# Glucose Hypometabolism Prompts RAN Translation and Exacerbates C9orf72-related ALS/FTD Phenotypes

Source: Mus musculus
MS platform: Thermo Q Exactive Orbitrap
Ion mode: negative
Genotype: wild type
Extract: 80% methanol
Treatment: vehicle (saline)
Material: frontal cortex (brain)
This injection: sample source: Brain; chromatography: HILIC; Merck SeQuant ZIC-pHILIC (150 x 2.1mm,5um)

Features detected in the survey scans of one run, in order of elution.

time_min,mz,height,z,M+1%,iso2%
8.05,366.962,1.2e5,-,-,-
8.05,125.900,8.1e4,-,-,-
8.05,151.040,7.8e4,-,-,-
8.07,91.031,1.5e5,-,-,-
8.07,217.035,1.4e5,-,-,-
8.07,175.041,5.4e4,-,-,-
8.07,153.019,5.3e4,-,-,-
8.07,336.898,3.0e4,-,-,-
8.07,138.056,2.4e4,-,-,-
8.09,348.952,6.6e4,-,-,-
8.09,372.115,5.7e4,-,-,-
8.11,365.153,3.1e5,-,-,-
8.11,364.087,1.1e5,-,-,-
8.11,499.149,9.3e4,-,-,-
8.11,479.207,6.6e4,-,-,-
8.11,171.020,5.6e4,-,-,-
8.11,256.059,5.3e4,-,-,-
8.11,213.004,3.8e4,-,-,-
8.11,209.989,2.4e4,-,-,-
8.11,308.099,2.1e4,-,-,-
8.13,215.089,2.5e5,-,-,-
8.13,175.024,2.0e5,-,-,-
8.13,417.146,1.7e5,-,-,-
8.13,383.046,1.6e5,-,-,-
8.13,347.025,1.1e5,-,-,-
8.13,558.213,9.1e4,-,-,-
8.13,124.004,8.1e4,-,-,-
8.13,247.057,7.9e4,-,-,-
8.13,154.947,6.9e4,-,-,-
8.13,215.993,5.6e4,-,-,-
8.13,129.030,5.3e4,-,-,-
8.13,191.078,4.7e4,-,-,-
8.13,465.133,4.1e4,-,-,-
8.15,311.098,2.7e5,-,-,-
8.15,89.033,2.0e5,-,-,-
8.15,189.004,1.9e5,-,-,-
8.15,235.039,1.3e5,-,-,-
8.15,338.117,1.3e5,-,-,-
8.15,170.997,1.0e5,-,-,-
8.15,313.095,9.1e4,-,-,-
8.15,310.052,8.5e4,-,-,-
8.15,283.078,7.2e4,-,-,-
8.15,232.924,5.9e4,-,-,-
8.15,294.993,5.5e4,-,-,-
8.15,196.072,5.2e4,-,-,-
8.15,196.059,4.7e4,-,-,-
8.15,237.008,4.3e4,-,-,-
8.15,390.185,4.0e4,-,-,-
8.15,693.275,3.3e4,-,-,-
8.17,208.934,1.3e5,-,-,-
8.17,173.957,7.9e4,-,-,-
8.17,210.931,6.1e4,-,-,-
8.17,493.212,5.7e4,-,-,-
8.17,194.905,5.5e4,-,-,-
8.17,171.139,4.0e4,-,-,-
8.17,357.125,4.0e4,-,-,-
8.17,256.019,3.8e4,-,-,-
8.17,125.046,3.1e4,-,-,-
8.19,152.002,2.4e5,-,-,-
8.19,227.999,1.5e5,-,-,-
8.19,686.141,1.1e5,1,28,-
8.19,161.009,7.8e4,-,-,-
8.19,409.109,6.4e4,-,-,-
8.19,174.954,4.9e4,-,-,-
8.19,283.034,3.7e4,-,-,-
8.19,390.981,3.6e4,-,-,-
8.19,640.216,3.5e4,-,-,-
8.19,308.062,2.6e4,-,-,-
8.21,226.012,1.6e5,-,-,-
8.21,210.983,1.3e5,-,-,-
8.21,249.078,1.1e5,-,-,-
8.21,162.077,6.5e4,-,-,-
8.21,381.030,4.4e4,-,-,-
8.21,92.032,4.1e4,-,-,-
8.21,446.090,3.2e4,-,-,-
8.21,189.034,2.8e4,-,-,-
8.21,352.104,2.7e4,-,-,-
8.21,401.056,2.7e4,-,-,-
8.21,351.073,2.6e4,-,-,-
8.21,233.040,2.5e4,-,-,-
8.21,116.928,2.2e4,-,-,-
8.23,177.034,7.3e4,-,-,-
8.23,204.087,5.7e4,-,-,-
8.23,128.028,5.6e4,-,-,-
8.23,91.031,5.0e4,-,-,-
8.23,158.910,5.0e4,-,-,-
8.23,229.996,4.9e4,-,-,-
8.23,427.155,3.4e4,-,-,-
8.23,248.082,2.6e4,-,-,-
8.25,89.048,2.5e5,-,-,-
8.25,201.025,2.1e5,1,13,-
8.25,135.031,9.7e4,-,-,-
8.25,150.002,3.8e4,-,-,-
8.25,241.093,3.3e4,-,-,-
8.25,113.989,3.2e4,-,-,-
8.25,250.056,2.9e4,-,-,-
8.25,246.981,2.6e4,-,-,-
8.25,268.946,2.5e4,-,-,-
8.27,211.082,1.6e5,-,-,-
8.27,404.164,1.1e5,-,-,-
8.27,322.114,9.4e4,-,-,-
8.27,287.007,8.3e4,-,-,-
8.27,357.088,8.1e4,-,-,-
8.27,332.132,3.0e4,-,-,-
8.27,133.051,2.8e4,-,-,-
8.27,135.020,2.5e4,-,-,-
8.27,240.049,2.4e4,-,-,-
8.27,242.966,2.3e4,-,-,-
8.29,174.992,9.8e4,-,-,-
8.29,376.099,3.7e4,-,-,-
8.29,255.034,2.5e4,-,-,-
8.29,268.997,2.4e4,-,-,-
8.31,280.103,2.0e5,-,-,-
8.31,156.963,1.3e5,-,-,-
8.31,292.041,7.6e4,-,-,-
8.31,140.968,5.1e4,-,-,-
8.31,91.031,4.6e4,-,-,-
8.31,232.020,3.0e4,-,-,-
8.31,138.031,2.7e4,-,-,-
8.31,87.020,2.3e4,-,-,-
8.33,210.038,3.3e5,1,11,-
8.33,279.059,1.6e5,-,-,-
8.33,151.019,1.4e5,-,-,-
8.33,344.029,9.9e4,-,-,-
8.33,151.074,7.0e4,-,-,-
8.33,150.017,4.6e4,-,-,-
8.33,374.044,4.2e4,-,-,-
8.33,325.967,3.5e4,-,-,-
8.33,384.051,3.1e4,-,-,-
8.33,153.026,2.5e4,-,-,-
8.33,192.066,2.5e4,-,-,-
8.33,212.018,2.2e4,-,-,-
8.35,304.035,3.6e5,1,8,-
8.35,319.078,2.6e5,1,20,-
8.35,151.031,1.2e5,-,-,-
8.35,257.078,1.1e5,-,-,-
8.35,302.999,8.1e4,-,-,-
8.35,150.976,7.6e4,-,-,-
8.35,176.056,6.2e4,-,-,-
8.35,379.977,6.1e4,-,-,-
8.35,147.066,5.4e4,-,-,-
8.35,303.997,5.0e4,-,-,-
8.35,361.063,3.7e4,-,-,-
8.35,311.062,3.7e4,-,-,-
8.37,108.020,8.0e4,-,-,-
8.37,125.900,7.7e4,-,-,-
8.37,125.024,5.8e4,-,-,-
8.37,153.019,4.9e4,-,-,-
8.37,240.969,4.5e4,-,-,-
8.37,224.023,3.8e4,-,-,-
8.37,99.045,2.9e4,-,-,-
8.37,476.196,2.7e4,-,-,-
8.37,281.065,2.5e4,-,-,-
8.37,163.061,2.4e4,-,-,-
8.39,303.059,2.7e5,1,9,-
8.39,152.023,2.6e5,-,-,-
8.39,407.175,2.2e5,1,15,-
8.39,325.041,2.1e5,1,5,-
8.39,321.051,7.4e4,-,-,-
8.39,127.998,7.4e4,-,-,-
8.39,347.154,4.9e4,-,-,-
8.39,139.051,4.6e4,-,-,-
8.39,315.032,3.5e4,-,-,-
8.39,104.043,3.0e4,-,-,-
8.39,271.068,2.7e4,-,-,-
8.39,284.267,2.5e4,-,-,-
8.39,126.056,2.2e4,-,-,-
8.41,143.046,3.1e4,-,-,-
8.41,171.013,2.7e4,-,-,-
8.43,343.053,7.7e4,-,-,-
8.43,125.900,6.4e4,-,-,-
8.43,128.075,6.4e4,-,-,-
8.43,150.978,6.0e4,-,-,-
8.43,120.035,4.3e4,-,-,-
8.43,179.045,2.4e4,-,-,-
8.43,172.061,2.3e4,-,-,-
8.45,307.043,2.7e5,1,13,-
8.45,347.036,2.7e5,1,12,-
8.45,328.975,5.7e4,-,-,-
8.45,163.003,3.2e4,-,-,-
8.45,151.016,2.7e4,-,-,-
8.47,209.030,2.0e5,-,-,-
8.47,302.122,7.9e4,-,-,-
8.47,283.043,6.4e4,-,-,-
8.47,329.026,3.9e4,-,-,-
8.47,250.129,3.7e4,-,-,-
8.47,218.140,3.5e4,-,-,-
8.47,271.105,2.8e4,-,-,-
8.47,289.140,2.8e4,-,-,-
8.47,196.074,2.7e4,-,-,-
8.47,324.991,2.2e4,-,-,-
8.47,213.026,2.2e4,-,-,-
8.47,265.030,2.1e4,-,-,-
8.49,131.010,2.1e5,-,-,-
8.49,323.036,8.7e4,-,-,-
8.49,313.931,4.1e4,-,-,-
8.49,132.868,4.0e4,-,-,-
8.49,183.027,3.5e4,-,-,-
8.49,208.028,3.4e4,-,-,-
8.49,189.088,3.1e4,-,-,-
8.49,258.056,2.8e4,-,-,-
8.49,412.109,2.4e4,-,-,-
8.51,135.031,6.9e4,-,-,-
8.51,256.059,5.9e4,-,-,-
8.51,339.105,5.1e4,-,-,-
8.51,372.115,4.1e4,-,-,-
8.51,253.093,2.9e4,-,-,-
8.51,161.035,2.1e4,-,-,-
8.53,206.103,2.0e5,-,-,-
8.53,263.110,6.3e4,-,-,-
8.53,166.054,5.9e4,-,-,-
8.53,379.099,5.4e4,-,-,-
8.53,223.082,3.9e4,-,-,-
8.53,147.085,2.6e4,-,-,-
8.53,152.071,2.3e4,-,-,-
8.56,91.003,3.1e5,-,-,-
8.56,349.125,1.9e5,1,15,-
8.56,303.055,5.8e4,-,-,-
8.56,361.088,5.1e4,-,-,-
8.56,169.062,4.0e4,-,-,-
8.56,89.034,3.7e4,-,-,-
8.56,269.075,3.0e4,-,-,-
8.56,338.109,2.8e4,-,-,-
8.56,479.207,2.5e4,-,-,-
8.58,175.024,3.1e5,-,-,-
8.58,263.097,2.1e5,-,-,-
8.58,347.025,1.8e5,1,14,-
8.58,280.103,1.6e5,-,-,-
8.58,220.082,1.5e5,-,-,-
8.58,223.020,1.3e5,-,-,-
8.58,174.012,1.1e5,1,22,-
8.58,209.066,9.0e4,-,-,-
8.58,130.014,8.9e4,-,-,-
8.58,308.098,8.7e4,-,-,-
8.58,263.040,7.2e4,-,-,-
8.58,364.052,5.6e4,-,-,-
8.58,198.090,5.4e4,-,-,-
8.58,195.044,5.3e4,-,-,-
8.58,225.109,5.3e4,-,-,-
8.58,305.023,5.3e4,-,-,-
8.58,253.050,5.1e4,-,-,-
8.58,252.145,4.4e4,-,-,-
8.58,266.087,4.4e4,-,-,-
8.58,310.114,3.6e4,-,-,-
8.58,100.040,3.4e4,-,-,-
8.58,100.012,2.6e4,-,-,-
8.58,189.051,2.6e4,-,-,-
8.58,235.034,2.3e4,-,-,-
8.58,180.033,2.3e4,-,-,-
8.58,178.051,2.2e4,-,-,-
8.58,202.072,2.1e4,-,-,-
8.60,199.072,4.5e4,-,-,-
8.60,367.135,3.0e4,-,-,-
8.60,326.110,2.6e4,-,-,-
8.60,236.041,2.5e4,-,-,-
8.60,118.014,2.4e4,-,-,-
8.62,219.014,2.4e5,-,-,-
8.62,343.187,1.4e5,1,16,-
8.62,228.083,6.1e4,-,-,-
8.62,354.083,6.1e4,-,-,-
8.62,372.093,4.3e4,-,-,-
8.62,209.004,3.6e4,-,-,-
8.62,401.156,2.7e4,-,-,-
8.62,249.055,2.7e4,-,-,-
8.62,425.190,2.4e4,-,-,-
8.64,163.025,2.5e5,-,-,-
8.64,142.975,6.8e4,-,-,-
8.64,80.975,6.4e4,-,-,-
8.64,272.062,6.0e4,-,-,-
8.64,329.171,5.4e4,-,-,-
8.64,195.051,2.5e4,-,-,-
8.64,668.341,2.4e4,-,-,-
8.64,360.129,2.3e4,-,-,-
8.66,256.086,8.8e4,-,-,-
8.66,187.009,8.3e4,-,-,-
8.66,346.161,3.9e4,-,-,-
8.66,272.026,2.9e4,-,-,-
8.66,255.012,2.8e4,-,-,-
8.66,129.975,2.6e4,-,-,-
8.66,213.013,2.2e4,-,-,-
8.68,202.987,2.3e5,-,-,-
8.68,89.047,1.6e5,-,-,-
8.68,262.069,1.5e5,-,-,-
8.68,225.061,7.0e4,-,-,-
8.68,259.129,2.6e4,-,-,-
8.68,271.041,2.4e4,-,-,-
8.68,299.073,2.1e4,-,-,-
8.70,242.051,2.7e5,1,6,8
8.70,135.031,7.7e4,-,-,-
8.70,265.044,6.9e4,-,-,-
8.70,188.971,4.9e4,-,-,-
8.70,383.122,4.9e4,-,-,-
8.70,203.067,4.8e4,-,-,-
8.70,106.022,3.9e4,-,-,-
8.70,344.072,3.8e4,-,-,-
8.70,201.113,2.9e4,-,-,-
8.70,330.057,2.9e4,-,-,-
8.70,354.031,2.6e4,-,-,-
8.70,251.015,2.2e4,-,-,-
8.70,237.025,2.1e4,-,-,-
8.72,89.002,1.7e5,-,-,-
8.72,143.991,1.2e5,-,-,-
8.72,231.023,5.9e4,-,-,-
8.72,248.054,5.9e4,-,-,-
8.72,284.990,2.3e4,-,-,-
8.74,159.077,2.4e5,1,9,-
8.74,338.072,1.2e5,1,19,-
8.74,236.953,8.5e4,1,24,-
8.74,237.950,5.7e4,-,-,-
8.74,193.035,4.6e4,-,-,-
8.74,118.918,4.5e4,-,-,-
8.74,300.020,4.4e4,-,-,-
8.74,314.930,3.4e4,-,-,-
8.74,123.989,3.2e4,-,-,-
8.74,315.927,2.8e4,-,-,-
8.76,313.931,2.2e5,-,-,-
8.76,126.019,1.6e5,-,-,-
8.76,89.047,1.1e5,-,-,-
8.76,171.077,3.7e4,-,-,-
8.76,132.066,3.5e4,-,-,-
8.76,82.972,2.7e4,-,-,-
8.76,295.920,2.4e4,-,-,-
8.78,144.030,2.5e5,-,-,-
8.78,192.033,7.9e4,-,-,-
8.78,125.900,5.8e4,-,-,-
8.78,215.032,4.7e4,-,-,-
8.78,282.010,4.6e4,-,-,-
8.78,242.043,4.1e4,-,-,-
8.78,263.999,3.6e4,-,-,-
8.78,220.018,2.5e4,-,-,-
8.78,241.080,2.5e4,-,-,-
8.78,196.011,2.1e4,-,-,-
8.80,122.025,1.2e5,-,-,-
8.80,218.963,5.7e4,-,-,-
8.80,336.057,5.5e4,-,-,-
8.80,269.999,3.3e4,-,-,-
8.80,320.010,3.3e4,-,-,-
8.82,266.015,8.3e4,-,-,-
8.82,253.009,5.7e4,-,-,-
8.82,365.085,5.3e4,-,-,-
8.82,268.049,3.0e4,-,-,-
8.82,317.995,2.9e4,-,-,-
8.84,111.020,2.9e5,-,-,-
8.84,350.109,1.0e5,-,-,-
8.84,311.062,3.7e4,-,-,-
8.84,152.996,2.6e4,-,-,-
8.84,302.000,2.3e4,-,-,-
8.87,375.033,3.2e5,1,10,-
8.87,436.964,3.2e5,1,16,9
8.87,359.038,3.0e5,1,12,-
8.87,267.025,2.3e5,-,-,-
8.87,376.064,1.3e5,-,-,-
8.87,122.024,1.2e5,-,-,-
8.87,323.064,1.2e5,-,-,-
8.87,393.032,9.6e4,-,-,-
8.87,371.051,9.2e4,-,-,-
8.87,157.014,6.0e4,-,-,-
8.87,110.985,5.4e4,-,-,-
8.87,288.996,4.2e4,-,-,-
8.87,514.941,4.1e4,-,-,-
8.87,119.039,2.7e4,-,-,-
8.87,431.031,2.4e4,-,-,-
8.89,202.012,3.5e5,-,-,-
8.89,168.078,8.7e4,-,-,-
8.89,349.028,7.5e4,-,-,-
8.89,89.001,7.1e4,-,-,-
8.89,395.046,6.6e4,-,-,-
8.89,347.097,5.2e4,-,-,-
8.89,134.865,2.8e4,-,-,-
8.91,173.093,3.0e5,1,9,-
8.91,375.069,3.2e4,-,-,-
8.91,440.946,2.6e4,-,-,-
8.91,221.089,2.6e4,-,-,-
8.93,125.900,7.4e4,-,-,-
8.93,367.100,6.4e4,-,-,-
8.93,255.096,3.1e4,-,-,-
8.93,201.004,3.1e4,-,-,-
8.93,381.067,2.8e4,-,-,-
8.95,155.046,2.0e5,-,-,-
8.95,173.082,7.1e4,-,-,-
8.95,132.868,5.7e4,-,-,-
8.95,158.045,4.3e4,-,-,-
8.95,175.072,2.8e4,-,-,-
8.95,263.034,2.5e4,-,-,-
8.95,141.022,2.5e4,-,-,-
8.95,287.067,2.3e4,-,-,-
8.97,329.018,1.9e5,-,-,-
8.97,135.031,7.0e4,-,-,-
8.97,156.912,6.8e4,-,-,-
8.97,142.014,2.4e4,-,-,-
8.97,233.078,2.3e4,-,-,-
8.99,219.045,4.6e4,-,-,-
8.99,247.057,3.1e4,-,-,-
8.99,345.014,2.8e4,-,-,-
8.99,381.009,2.8e4,-,-,-
9.01,217.048,1.5e5,-,-,-
9.01,315.039,7.2e4,-,-,-
9.01,363.023,4.6e4,-,-,-
9.01,285.045,4.3e4,-,-,-
9.01,244.067,4.1e4,-,-,-
